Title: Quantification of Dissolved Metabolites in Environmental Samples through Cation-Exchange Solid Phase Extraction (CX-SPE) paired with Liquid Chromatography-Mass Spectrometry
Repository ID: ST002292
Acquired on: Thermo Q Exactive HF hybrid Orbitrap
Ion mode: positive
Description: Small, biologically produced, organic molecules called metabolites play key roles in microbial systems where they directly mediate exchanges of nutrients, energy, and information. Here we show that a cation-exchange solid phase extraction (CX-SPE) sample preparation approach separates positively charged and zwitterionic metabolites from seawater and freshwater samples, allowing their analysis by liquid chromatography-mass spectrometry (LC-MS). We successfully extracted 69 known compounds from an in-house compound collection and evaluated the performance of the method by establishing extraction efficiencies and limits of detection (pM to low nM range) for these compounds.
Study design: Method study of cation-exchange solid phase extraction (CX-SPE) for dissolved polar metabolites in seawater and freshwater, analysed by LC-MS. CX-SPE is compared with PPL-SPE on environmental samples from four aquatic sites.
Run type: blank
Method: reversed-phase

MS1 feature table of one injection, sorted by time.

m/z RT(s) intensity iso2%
97.515 172 9.3e4 -
110.522 173 1.2e5 -
171.102 173 1.2e5 -
99.014 173 9.1e4 -
191.082 173 6.5e4 -
402.234 173 2.0e5 -
153.091 174 1.6e5 -
99.513 174 1.6e5 -
111.044 174 1.0e5 -
99.014 174 7.5e4 -
213.925 175 7.4e4 -
147.055 175 2.2e5 -
99.014 176 8.4e4 -
177.055 177 2.2e5 -
136.039 177 1.0e5 -
145.017 177 6.8e4 -
188.563 177 2.2e5 -
110.522 177 1.4e5 -
91.028 177 1.2e5 -
236.222 177 6.2e4 -
142.572 177 5.8e4 -
101.097 178 2.2e5 -
145.122 178 2.0e5 -
222.512 178 8.7e4 -
182.106 178 1.3e5 -
262.050 178 1.0e5 -
142.123 178 8.7e4 -
251.201 178 6.3e4 -
252.198 178 2.4e5 -
99.513 178 1.5e5 -
119.054 178 1.2e5 -
121.557 178 1.2e5 -
229.122 178 7.6e4 -
233.097 178 7.5e4 -
130.086 178 7.4e4 -
347.241 178 6.3e4 -
207.585 178 5.8e4 -
186.044 178 1.2e5 -
263.058 178 8.9e4 -
228.098 178 6.9e4 -
202.016 178 6.3e4 -
201.089 179 1.5e5 -
171.102 179 1.0e5 -
216.096 179 3.0e5 -
188.563 179 2.1e5 -
99.014 179 8.1e4 -
211.144 180 1.5e5 -
162.091 180 9.8e4 -
102.533 180 5.9e4 -
151.091 180 8.9e4 -
130.967 181 1.0e5 -
222.514 181 7.2e4 -
151.075 181 8.1e4 -
99.014 182 8.7e4 -
151.092 183 1.5e5 -
137.133 183 7.2e4 -
197.097 183 2.0e5 -
129.055 183 1.8e5 -
170.081 183 9.8e4 -
218.073 183 8.8e4 -
158.549 183 7.9e4 -
178.080 183 5.8e4 -
101.060 184 1.4e5 -
110.522 184 1.3e5 -
229.141 185 1.2e5 -
186.149 186 1.8e5 -
208.133 186 1.5e5 -
207.159 186 1.5e5 -
252.217 186 1.4e5 -
95.086 186 2.3e5 -
232.154 187 9.8e4 -
143.107 188 1.5e5 -
192.066 188 1.2e5 -
113.096 189 6.1e4 -
125.096 189 1.1e5 -
244.100 190 9.5e4 -
152.036 190 7.4e4 -
134.060 190 2.2e5 -
147.044 191 2.1e5 -
99.014 191 9.6e4 -
200.165 192 1.1e5 -
149.060 192 7.5e4 -
133.968 193 7.7e4 -
120.056 193 1.1e5 -
136.076 193 1.1e5 -
111.117 194 6.1e4 -
129.128 194 1.2e5 -
157.047 194 2.6e5 -
130.123 195 2.9e5 -
99.014 195 8.1e4 -
130.967 196 1.1e5 -
183.989 198 7.1e4 -
190.123 198 1.2e5 -
202.086 198 1.2e5 -
181.034 198 6.2e4 -
138.091 199 4.3e5 -
99.014 199 8.5e4 -
270.113 200 1.4e5 -
170.118 200 8.2e4 -
135.097 201 3.4e5 -
188.564 201 2.2e5 -
99.513 201 1.3e5 -
102.533 201 7.7e4 -
222.515 202 5.7e4 -
138.055 202 2.1e5 -
164.071 203 1.0e5 -
188.563 204 2.4e5 -
301.137 204 1.5e5 -
294.228 204 9.9e4 -
271.152 204 1.7e5 -
324.213 204 8.2e4 -
279.155 204 8.1e4 -
226.180 204 6.3e4 -
249.170 205 8.4e4 -
322.051 206 1.9e5 -
99.014 207 9.8e4 -
227.070 208 9.2e4 -
188.563 210 2.1e5 -
107.086 211 9.3e4 -
135.117 211 1.4e5 -
110.522 212 1.7e5 -
151.075 212 5.9e4 -
181.050 212 7.8e4 -
127.112 212 5.8e4 -
135.044 213 2.4e5 -
143.107 213 1.3e5 -
188.563 213 2.7e5 -
168.565 213 1.0e5 -
224.092 213 7.6e4 -
222.513 213 7.3e4 -
296.243 213 3.5e5 -
335.138 213 8.2e4 -
206.081 213 7.2e4 -
299.795 213 6.2e4 -
220.028 214 2.1e5 -
175.097 214 1.5e5 -
333.589 214 8.8e4 -
168.066 214 7.8e4 -
207.044 214 7.0e4 -
157.086 214 2.2e5 -
338.025 214 2.1e5 -
197.079 214 6.5e4 -
301.425 214 6.0e4 -
231.051 214 4.1e5 -
188.563 214 3.0e5 -
208.036 214 2.1e5 -
254.070 214 2.1e5 -
148.052 214 1.8e5 -
234.034 214 1.7e5 -
219.104 214 1.4e5 -
218.524 214 1.1e5 -
226.045 214 1.1e5 -
149.035 214 1.0e5 -
270.042 214 7.0e4 -
299.061 214 6.2e4 -
298.722 214 6.2e4 -
259.017 215 1.7e5 -
274.171 215 1.6e5 -
262.988 215 1.2e5 -
248.023 215 1.1e5 -
105.034 215 9.2e4 -
345.127 215 7.4e4 -
289.050 215 7.3e4 -
185.559 215 6.6e4 -
218.097 215 6.6e4 -
222.515 215 9.4e4 -
202.018 215 9.3e4 -
150.091 215 8.0e4 -
227.067 215 7.4e4 -
99.532 215 3.1e5 -
234.993 215 8.7e4 -
102.533 215 8.6e4 -
284.071 215 6.6e4 -
157.134 216 1.4e5 -
161.060 217 6.1e4 -
202.144 217 8.6e4 -
188.564 218 2.6e5 -
316.064 218 1.6e5 -
102.533 218 8.7e4 -
453.210 218 7.8e4 -
136.076 219 1.5e5 -
219.123 219 7.4e4 -
460.312 219 3.1e5 -
113.060 219 2.4e5 -
415.254 219 2.2e5 -
241.105 219 1.7e5 -
236.149 219 9.9e4 -
264.181 220 1.5e5 -
102.533 220 9.3e4 -
188.563 220 2.7e5 -
226.180 221 1.0e5 -
191.070 221 6.2e4 -
99.014 222 7.4e4 -
204.139 223 2.5e5 -
446.260 223 2.0e5 -
138.091 224 3.3e5 -
195.088 224 1.5e5 -
111.044 224 1.1e5 -
169.057 224 6.8e4 -
141.037 224 9.3e4 -
155.070 224 1.3e5 -
151.039 227 1.3e5 -
169.050 227 7.2e4 -
102.533 227 1.1e5 -
168.138 228 8.8e4 -
222.207 228 6.3e4 -
167.086 229 7.8e4 -
199.131 229 6.7e4 -
188.563 229 2.9e5 -
213.092 229 7.4e4 -
323.077 229 6.5e4 -
252.196 229 6.5e4 -
177.149 230 8.6e4 -
195.081 230 7.3e4 -
102.533 230 1.2e5 -
316.064 230 2.3e5 -
237.091 230 7.0e4 -
115.958 231 8.2e4 -
246.170 231 6.1e4 -
111.021 232 4.5e5 -
181.012 232 1.5e5 -
109.522 232 8.0e4 -
188.564 232 2.9e5 -
236.113 232 2.5e5 -
102.533 232 1.2e5 -
264.145 232 7.9e4 -
241.068 232 7.3e4 -
159.065 232 1.5e5 -
210.538 233 1.5e5 -
231.052 233 1.3e5 -
219.544 233 7.6e4 -
162.055 233 9.2e4 -
140.011 233 7.1e4 -
155.047 233 3.6e5 -
172.133 233 3.0e5 -
208.155 233 2.6e5 -
228.136 233 2.2e5 -
127.016 233 1.3e5 -
205.060 233 1.1e5 -
142.123 234 2.6e5 -
167.107 234 1.7e5 -
131.107 234 1.6e5 -
124.112 234 1.1e5 -
217.191 234 1.1e5 -
222.516 234 6.4e4 -
233.186 234 2.5e5 -
210.110 234 1.6e5 -
154.568 234 7.9e4 -
141.037 234 1.5e5 -
125.096 234 9.0e4 -
230.175 234 7.8e4 -
209.154 234 6.0e4 -
290.233 234 5.9e4 -
227.164 235 7.8e4 -
194.115 235 6.8e4 -
109.102 235 1.5e5 -
102.533 236 1.2e5 -
323.077 236 1.2e5 -
188.564 238 3.3e5 -
232.170 239 1.1e5 -
99.014 239 7.1e4 -
314.085 239 2.4e5 -
292.100 239 1.1e5 -
190.050 239 8.7e4 -
147.044 239 6.7e4 -
224.186 240 1.6e5 -
252.217 240 3.0e5 -
229.141 240 1.4e5 -
174.113 241 6.9e4 -
200.165 241 1.1e5 -
226.180 242 1.6e5 -
139.112 242 1.4e5 -
202.086 242 7.1e4 -
172.956 242 3.1e5 -
157.122 242 6.2e4 -
99.014 242 6.7e4 -
320.186 243 1.1e5 -
174.055 243 1.5e5 -
230.118 244 1.0e5 -
161.060 244 1.5e5 -
163.075 244 9.4e4 -
133.065 244 8.2e4 -
222.149 246 5.7e4 -
102.533 246 1.3e5 -
318.170 246 1.1e5 -
99.014 246 7.2e4 -
188.564 247 3.6e5 -
252.181 247 5.9e4 -
280.212 248 1.5e5 -
235.154 248 1.2e5 -
257.136 248 1.8e5 -
313.141 248 1.4e5 -
140.107 248 1.1e5 -
290.233 248 7.7e4 -
504.339 249 1.1e5 -
459.280 249 6.7e4 -
99.014 249 6.3e4 -
225.160 250 1.5e5 -
481.263 250 1.3e5 -
178.050 250 7.6e4 -
102.533 251 1.5e5 -
213.925 253 6.5e4 -
490.286 253 2.1e5 -
151.112 253 1.7e5 -
169.122 253 1.7e5 -
145.065 253 1.1e5 -
184.043 253 1.0e5 -
206.118 253 1.9e5 -
150.055 253 1.1e5 -
188.564 254 4.0e5 -
102.533 254 1.5e5 -
252.066 254 7.3e4 -
177.091 254 5.9e4 -
252.080 254 1.8e5 -
231.567 254 1.2e5 -
405.135 254 6.0e4 -
153.055 255 2.4e5 -
165.578 255 7.0e4 -
382.150 255 8.7e4 -
102.533 256 2.0e5 -
107.086 256 1.7e5 -
160.031 256 1.1e5 -
185.117 257 7.4e4 -
222.516 257 6.3e4 -
149.060 257 1.2e5 -
222.149 257 8.6e4 -
153.128 257 6.0e4 -
162.091 258 1.7e5 -
171.138 258 8.0e4 -
99.014 258 5.8e4 -
102.533 258 1.5e5 -
226.180 258 1.2e5 -
135.117 258 6.0e4 -
182.154 259 3.6e5 -
316.064 259 6.1e4 -
313.141 259 1.5e5 -
205.084 259 1.1e5 -
183.102 260 1.3e5 -
200.128 260 1.2e5 -
188.564 260 3.5e5 -
121.065 260 1.3e5 -
146.980 260 1.2e5 -
144.982 261 2.7e5 -
141.051 261 1.8e5 -
169.134 261 1.2e5 -
207.088 262 1.9e5 -
124.112 262 1.2e5 -
205.097 262 2.9e5 -
102.533 262 1.7e5 -
409.005 262 7.7e4 -
99.014 262 6.7e4 -
207.088 263 2.5e5 -
99.014 263 6.0e4 -
206.082 263 1.8e5 -
167.070 263 1.2e5 -
224.128 263 8.7e4 -
194.118 264 1.8e5 -
183.065 265 7.2e4 -
102.533 265 1.7e5 -
111.985 266 8.1e4 -
159.117 268 8.5e4 -
225.149 268 8.6e4 -
212.165 268 5.9e4 -
206.118 269 1.9e5 -
102.533 269 2.1e5 -
110.060 269 2.1e5 -
125.096 269 1.1e5 -
165.091 269 6.9e4 -
222.518 269 6.4e4 -
194.058 269 5.9e4 -
99.014 269 5.9e4 -
225.160 269 5.8e4 -
188.564 269 3.8e5 -
178.086 269 6.1e4 -
105.034 270 9.6e4 -
520.334 270 9.4e4 -
177.055 271 2.6e5 -
288.217 271 5.8e4 -
370.075 272 4.4e5 -
169.544 272 6.3e4 -
109.102 273 2.3e5 -
99.014 273 7.2e4 -
146.060 274 2.5e5 -
155.107 274 1.6e5 -
135.102 274 1.0e5 -
236.222 274 3.6e5 -
313.141 274 1.4e5 -
152.107 275 3.7e5 -
213.146 275 2.6e5 -
534.313 275 1.5e5 -
314.085 275 1.1e5 -
222.149 275 1.1e5 -
230.085 276 3.4e5 -
275.143 276 2.2e5 -
170.027 276 1.9e5 -
381.138 276 5.8e4 -
252.067 277 9.5e4 -
340.260 277 2.0e5 -
175.546 277 6.7e4 -
385.318 277 7.0e4 -
